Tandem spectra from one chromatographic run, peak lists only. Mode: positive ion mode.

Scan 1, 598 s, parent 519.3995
(147.090, 5)
(157.077, 5)
(209.102, 6)
(237.128, 111)
(238.129, 14)
(477.354, 10)
(478.351, 7)
(502.499, 11)
(516.355, 6)
(516.407, 7)
(517.254, 10)
(517.350, 13)
(517.381, 14)
(519.399, 999)

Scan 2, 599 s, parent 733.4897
(233.062, 88)
(239.075, 130)
(251.076, 65)
(279.071, 366)
(294.116, 63)
(297.083, 168)
(353.151, 67)
(361.266, 61)
(383.360, 192)
(428.369, 61)
(673.466, 161)
(730.527, 306)
(731.528, 207)
(733.488, 999)

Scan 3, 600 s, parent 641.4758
(262.238, 13)
(264.254, 51)
(280.248, 22)
(383.212, 18)
(385.225, 16)
(500.480, 22)
(502.493, 75)
(518.489, 18)
(520.505, 67)
(581.453, 137)
(582.457, 59)
(583.461, 20)
(639.459, 99)
(641.475, 999)

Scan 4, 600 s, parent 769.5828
(86.062, 14)
(146.957, 13)
(184.052, 311)
(185.053, 10)
(308.138, 12)
(371.253, 16)
(561.525, 11)
(707.497, 38)
(708.499, 13)
(709.503, 19)
(731.503, 11)
(766.581, 92)
(767.585, 76)
(769.583, 999)

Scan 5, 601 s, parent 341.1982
(123.052, 133)
(133.071, 62)
(147.054, 57)
(147.092, 122)
(159.058, 100)
(168.115, 56)
(169.083, 70)
(173.110, 66)
(211.132, 64)
(213.140, 66)
(267.206, 61)
(300.222, 72)
(339.191, 175)
(341.200, 999)

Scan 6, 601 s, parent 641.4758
(264.253, 56)
(280.248, 24)
(383.211, 36)
(385.228, 43)
(500.483, 27)
(502.494, 75)
(518.490, 27)
(520.506, 74)
(579.437, 22)
(581.453, 124)
(582.455, 64)
(638.537, 24)
(639.461, 138)
(641.475, 999)

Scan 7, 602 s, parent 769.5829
(146.957, 15)
(184.052, 290)
(185.053, 18)
(205.065, 15)
(251.076, 42)
(269.086, 23)
(308.136, 16)
(371.247, 14)
(666.531, 28)
(707.503, 39)
(766.572, 49)
(767.537, 21)
(767.596, 61)
(769.582, 999)

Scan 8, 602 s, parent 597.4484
(339.183, 35)
(341.197, 77)
(343.212, 38)
(594.546, 21)
(595.433, 999)
(597.446, 243)

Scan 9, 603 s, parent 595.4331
(339.181, 15)
(341.198, 27)
(343.214, 8)
(497.358, 8)
(592.404, 16)
(592.473, 7)
(593.429, 18)
(593.676, 5)
(595.433, 999)

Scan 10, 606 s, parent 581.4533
(107.054, 172)
(121.072, 35)
(133.074, 47)
(145.075, 42)
(147.091, 47)
(159.092, 75)
(173.110, 51)
(211.129, 40)
(267.196, 74)
(325.203, 999)
(326.206, 224)
(578.447, 74)
(579.443, 54)
(581.453, 543)

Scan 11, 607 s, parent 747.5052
(184.051, 157)
(233.064, 78)
(251.076, 243)
(269.087, 283)
(325.202, 94)
(575.354, 58)
(581.453, 150)
(582.457, 53)
(684.522, 58)
(687.481, 157)
(688.489, 88)
(744.540, 410)
(745.544, 239)
(747.504, 999)

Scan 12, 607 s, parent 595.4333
(310.209, 18)
(337.160, 15)
(338.322, 15)
(339.181, 39)
(341.200, 51)
(343.217, 22)
(353.196, 15)
(531.434, 27)
(579.448, 14)
(592.474, 33)
(592.675, 59)
(593.421, 71)
(593.673, 19)
(595.434, 999)

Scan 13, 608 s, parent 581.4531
(93.037, 36)
(107.054, 173)
(133.074, 51)
(147.091, 45)
(159.093, 69)
(173.110, 40)
(211.128, 36)
(267.196, 57)
(295.175, 38)
(325.203, 999)
(326.205, 206)
(578.446, 468)
(579.444, 215)
(581.453, 492)

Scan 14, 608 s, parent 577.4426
(107.054, 32)
(133.074, 11)
(147.090, 12)
(159.093, 13)
(237.129, 12)
(267.198, 8)
(295.176, 100)
(296.178, 19)
(325.203, 165)
(326.208, 9)
(535.395, 24)
(536.397, 8)
(575.411, 10)
(577.442, 999)

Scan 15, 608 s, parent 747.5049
(184.051, 239)
(233.063, 67)
(251.076, 372)
(269.087, 234)
(308.137, 56)
(575.354, 59)
(635.379, 56)
(684.518, 83)
(685.527, 57)
(687.483, 128)
(688.487, 64)
(744.542, 772)
(745.545, 467)
(747.504, 999)

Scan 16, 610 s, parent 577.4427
(107.054, 33)
(133.073, 16)
(135.089, 13)
(159.093, 13)
(173.110, 12)
(237.129, 26)
(295.175, 123)
(296.177, 14)
(323.188, 30)
(325.203, 320)
(326.205, 20)
(535.398, 22)
(575.406, 52)
(577.443, 999)

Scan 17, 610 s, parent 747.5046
(184.051, 211)
(205.066, 60)
(233.063, 61)
(251.076, 356)
(269.087, 89)
(308.136, 77)
(361.264, 77)
(632.414, 59)
(684.520, 110)
(685.521, 61)
(687.482, 77)
(744.542, 999)
(745.545, 552)
(747.506, 577)

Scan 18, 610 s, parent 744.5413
(184.051, 256)
(205.067, 47)
(233.064, 57)
(251.076, 298)
(269.087, 76)
(308.137, 61)
(572.391, 41)
(576.496, 49)
(632.413, 50)
(684.519, 128)
(685.521, 56)
(687.481, 63)
(742.525, 143)
(744.542, 999)

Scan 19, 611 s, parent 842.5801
(282.136, 12)
(300.147, 25)
(318.160, 25)
(328.144, 24)
(346.155, 107)
(347.159, 27)
(364.165, 46)
(365.170, 16)
(670.432, 26)
(730.454, 23)
(782.557, 95)
(783.570, 54)
(784.559, 16)
(842.580, 999)

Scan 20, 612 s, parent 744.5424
(184.052, 418)
(205.066, 94)
(233.064, 158)
(251.075, 746)
(252.078, 55)
(269.088, 160)
(575.356, 61)
(576.495, 92)
(684.517, 79)
(687.483, 147)
(688.507, 78)
(741.573, 60)
(742.529, 169)
(744.541, 999)

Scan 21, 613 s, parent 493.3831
(95.054, 18)
(147.094, 21)
(154.987, 17)
(269.119, 145)
(318.781, 20)
(325.205, 32)
(336.801, 19)
(381.253, 690)
(382.257, 193)
(383.256, 37)
(423.219, 17)
(490.433, 24)
(491.299, 26)
(493.383, 999)

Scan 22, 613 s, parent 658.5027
(161.036, 87)
(179.048, 114)
(207.046, 217)
(225.058, 935)
(226.061, 80)
(243.070, 74)
(377.186, 122)
(489.316, 323)
(546.375, 182)
(549.338, 247)
(601.445, 519)
(602.447, 161)
(656.488, 156)
(658.503, 999)

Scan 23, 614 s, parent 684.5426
(207.046, 214)
(225.058, 999)
(226.062, 154)
(243.071, 223)
(264.108, 190)
(367.215, 119)
(427.239, 115)
(429.251, 203)
(558.484, 175)
(623.468, 387)
(624.473, 164)
(625.481, 301)
(682.603, 220)
(684.541, 137)

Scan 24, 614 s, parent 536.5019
(94.032, 29)
(133.073, 22)
(250.237, 86)
(256.249, 36)
(262.238, 999)
(263.241, 216)
(264.246, 21)
(280.250, 170)
(281.254, 34)
(518.491, 28)

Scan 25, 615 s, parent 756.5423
(256.118, 21)
(274.129, 36)
(302.126, 28)
(320.138, 197)
(321.142, 36)
(361.263, 59)
(362.266, 58)
(392.284, 28)
(584.393, 51)
(585.394, 27)
(644.416, 53)
(696.519, 90)
(697.522, 42)
(756.541, 999)

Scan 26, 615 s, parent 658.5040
(179.047, 38)
(207.046, 86)
(225.058, 435)
(226.060, 39)
(377.185, 46)
(434.245, 76)
(489.313, 84)
(546.375, 198)
(547.380, 76)
(549.338, 172)
(601.444, 124)
(655.496, 36)
(656.492, 77)
(658.503, 999)

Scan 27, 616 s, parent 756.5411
(256.119, 25)
(274.130, 37)
(302.127, 30)
(320.138, 198)
(321.142, 40)
(361.265, 67)
(362.266, 66)
(472.263, 26)
(584.390, 60)
(585.395, 30)
(644.414, 70)
(696.520, 103)
(697.524, 55)
(756.542, 999)

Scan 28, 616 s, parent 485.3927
(109.069, 9)
(147.054, 12)
(151.049, 11)
(177.068, 11)
(325.211, 9)
(483.205, 9)
(483.246, 22)
(485.392, 999)

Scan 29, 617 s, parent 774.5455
(120.937, 332)
(163.984, 714)
(184.051, 336)
(262.237, 139)
(307.287, 151)
(463.216, 211)
(633.521, 470)
(634.521, 203)
(731.500, 999)
(732.506, 463)
(733.507, 148)
(771.572, 161)
(772.574, 263)
(774.545, 984)

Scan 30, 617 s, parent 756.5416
(274.130, 41)
(302.126, 26)
(320.138, 120)
(361.264, 86)
(362.267, 85)
(392.283, 30)
(393.289, 28)
(584.391, 59)
(585.393, 33)
(644.415, 71)
(696.519, 95)
(697.524, 49)
(753.542, 93)
(756.541, 999)

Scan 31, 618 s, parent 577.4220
(93.039, 37)
(107.054, 37)
(196.074, 221)
(210.089, 47)
(276.216, 48)
(301.199, 54)
(321.170, 251)
(323.186, 258)
(324.189, 37)
(325.198, 63)
(339.185, 42)
(574.472, 56)
(575.457, 166)
(577.423, 999)

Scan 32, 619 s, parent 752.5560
(121.073, 81)
(203.160, 131)
(294.303, 104)
(307.288, 107)
(320.139, 105)
(361.265, 999)
(362.267, 303)
(392.284, 274)
(495.288, 114)
(497.304, 233)
(611.539, 100)
(696.521, 89)
(749.555, 127)
(750.560, 83)

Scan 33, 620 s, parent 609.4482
(133.074, 5)
(145.075, 6)
(225.145, 6)
(341.196, 14)
(351.182, 14)
(353.199, 226)
(354.203, 57)
(355.211, 19)
(357.229, 8)
(607.466, 13)
(609.448, 999)

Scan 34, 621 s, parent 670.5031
(147.988, 16)
(334.114, 16)
(381.342, 13)
(416.252, 19)
(446.245, 74)
(447.252, 25)
(542.493, 15)
(558.376, 213)
(559.380, 71)
(560.498, 15)
(667.495, 22)
(668.500, 14)
(668.544, 15)
(670.502, 999)

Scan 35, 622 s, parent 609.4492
(133.073, 6)
(351.182, 6)
(353.199, 236)
(354.203, 48)
(355.211, 14)
(549.424, 7)
(607.433, 32)
(609.449, 999)

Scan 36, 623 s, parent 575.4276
(321.171, 7)
(323.187, 7)
(333.156, 8)
(351.167, 38)
(352.169, 10)
(463.299, 208)
(464.301, 65)
(465.305, 13)
(572.467, 6)
(573.447, 14)
(575.427, 999)

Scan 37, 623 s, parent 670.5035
(147.987, 11)
(334.117, 11)
(381.344, 10)
(428.238, 11)
(446.247, 76)
(447.249, 19)
(542.489, 13)
(558.374, 222)
(559.378, 62)
(560.499, 12)
(667.508, 37)
(668.518, 21)
(668.590, 13)
(670.503, 999)

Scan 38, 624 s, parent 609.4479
(107.054, 18)
(119.056, 20)
(133.072, 20)
(145.075, 18)
(159.091, 24)
(197.115, 17)
(211.131, 19)
(225.145, 23)
(351.183, 33)
(353.199, 321)
(354.202, 72)
(355.213, 32)
(607.434, 147)
(609.448, 999)

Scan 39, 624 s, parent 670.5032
(147.088, 27)
(161.109, 42)
(334.115, 28)
(381.343, 60)
(417.302, 36)
(446.245, 72)
(558.376, 249)
(559.377, 98)
(560.500, 42)
(563.351, 38)
(609.488, 28)
(667.508, 323)
(668.521, 182)
(670.502, 999)

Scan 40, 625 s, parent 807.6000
(184.053, 11)
(383.361, 6)
(415.312, 6)
(527.353, 16)
(572.493, 5)
(685.474, 5)
(702.488, 5)
(765.550, 5)
(803.631, 12)
(804.553, 10)
(804.631, 17)
(805.592, 24)
(807.600, 999)

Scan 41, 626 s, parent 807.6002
(104.076, 17)
(109.069, 11)
(184.051, 18)
(196.049, 12)
(381.346, 9)
(383.356, 13)
(385.218, 9)
(527.356, 18)
(647.436, 9)
(803.620, 20)
(804.497, 9)
(804.615, 59)
(805.608, 58)
(807.603, 999)

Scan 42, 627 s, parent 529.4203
(105.038, 11)
(109.069, 12)
(121.070, 16)
(133.077, 11)
(147.090, 22)
(151.084, 14)
(276.255, 19)
(294.238, 11)
(403.312, 17)
(429.330, 51)
(430.326, 20)
(513.425, 16)
(527.401, 33)
(529.419, 999)

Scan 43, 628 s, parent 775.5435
(104.075, 61)
(120.937, 85)
(163.984, 162)
(184.052, 171)
(307.288, 69)
(463.218, 78)
(611.539, 54)
(633.525, 120)
(663.411, 96)
(731.502, 303)
(732.506, 147)
(772.575, 314)
(773.584, 215)
(775.537, 999)

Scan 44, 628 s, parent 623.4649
(84.993, 142)
(364.282, 123)
(367.214, 201)
(393.963, 111)
(413.970, 108)
(455.981, 118)
(475.990, 149)
(477.984, 185)
(540.004, 542)
(558.013, 195)
(563.444, 119)
(620.531, 292)
(621.450, 142)
(623.464, 999)

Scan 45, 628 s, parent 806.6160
(104.076, 7)
(184.051, 8)
(802.621, 11)
(803.623, 38)
(804.621, 15)
(806.616, 999)

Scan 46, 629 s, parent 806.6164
(184.054, 9)
(496.322, 7)
(802.626, 11)
(803.559, 6)
(803.627, 30)
(804.625, 12)
(806.616, 999)

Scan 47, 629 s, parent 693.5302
(411.264, 43)
(412.270, 6)
(651.489, 7)
(693.530, 999)

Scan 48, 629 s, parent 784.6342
(259.227, 200)
(276.254, 999)
(277.259, 204)
(294.266, 127)
(328.310, 210)
(394.358, 68)
(424.373, 152)
(586.556, 312)
(587.556, 142)
(588.566, 75)
(604.564, 172)
(605.567, 96)
(766.623, 136)
(767.625, 71)

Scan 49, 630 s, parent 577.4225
(321.171, 13)
(323.187, 14)
(339.182, 7)
(575.430, 24)
(577.422, 999)

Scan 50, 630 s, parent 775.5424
(104.074, 40)
(120.937, 95)
(163.984, 175)
(184.052, 158)
(307.287, 40)
(463.217, 67)
(633.523, 92)
(663.411, 89)
(731.502, 215)
(732.506, 115)
(733.511, 41)
(772.578, 265)
(773.586, 136)
(775.538, 999)

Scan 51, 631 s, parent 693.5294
(411.265, 47)
(412.263, 10)
(651.483, 6)
(693.529, 999)

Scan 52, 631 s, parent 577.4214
(163.050, 5)
(321.174, 12)
(323.182, 6)
(325.202, 27)
(463.304, 6)
(575.428, 25)
(577.422, 999)

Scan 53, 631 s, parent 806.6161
(104.076, 8)
(161.109, 5)
(482.322, 7)
(614.559, 5)
(738.574, 31)
(739.582, 8)
(802.617, 10)
(803.555, 6)
(803.620, 73)
(804.626, 29)
(806.615, 999)

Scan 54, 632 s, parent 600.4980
(145.074, 470)
(147.089, 573)
(163.051, 828)
(177.067, 462)
(197.113, 338)
(203.085, 341)
(253.184, 603)
(281.174, 514)
(299.194, 299)
(303.218, 310)
(343.216, 786)
(377.301, 420)
(597.452, 999)
(598.477, 603)

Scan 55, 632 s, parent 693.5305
(107.054, 6)
(123.051, 7)
(267.074, 5)
(332.286, 7)
(353.217, 14)
(411.267, 59)
(412.270, 12)
(438.289, 7)
(560.500, 6)
(651.490, 10)
(690.509, 10)
(691.510, 12)
(693.529, 999)

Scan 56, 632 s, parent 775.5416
(120.936, 140)
(163.984, 225)
(184.051, 55)
(267.072, 55)
(307.288, 73)
(463.218, 93)
(633.524, 147)
(634.526, 73)
(663.407, 44)
(731.501, 375)
(732.505, 150)
(772.572, 162)
(773.578, 151)
(775.539, 999)

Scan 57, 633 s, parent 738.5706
(184.051, 24)
(315.182, 60)
(333.195, 25)
(358.301, 205)
(359.304, 40)
(408.284, 36)
(482.323, 240)
(483.330, 46)
(614.548, 286)
(615.550, 128)
(616.556, 32)
(663.526, 35)
(664.537, 34)
(738.570, 999)

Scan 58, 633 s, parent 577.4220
(105.044, 33)
(109.072, 35)
(133.075, 45)
(175.088, 30)
(276.217, 47)
(282.268, 37)
(321.173, 34)
(323.186, 57)
(325.204, 201)
(431.345, 27)
(574.476, 53)
(575.412, 160)
(575.484, 55)
(577.422, 999)

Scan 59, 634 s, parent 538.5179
(252.252, 126)
(264.254, 999)
(265.257, 232)
(282.266, 134)
(283.267, 33)
(520.506, 25)
(536.611, 51)

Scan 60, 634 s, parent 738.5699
(184.051, 55)
(315.180, 143)
(333.188, 47)
(358.301, 220)
(359.304, 52)
(482.324, 217)
(483.328, 63)
(614.548, 258)
(615.551, 129)
(616.560, 37)
(664.532, 49)
(735.510, 52)
(735.562, 52)
(738.569, 999)

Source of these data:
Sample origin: Sarcophyton glaucum
MS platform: maXis
Preparation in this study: Dried coral extracted with dichloromethane-methanol (1:1); internal standard added; reverse-phase C18 LC, ESI positive, maXis QTOF.
Material: soft coral tissue, dried
Extract: dichloromethane-methanol (1:1)
Genotype: clade D
Latitude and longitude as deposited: 7.21 N, 134.38 E
Method: C18 reverse phase, ESI positive, maXis
Project: Sarcophyton coral samples from Palau
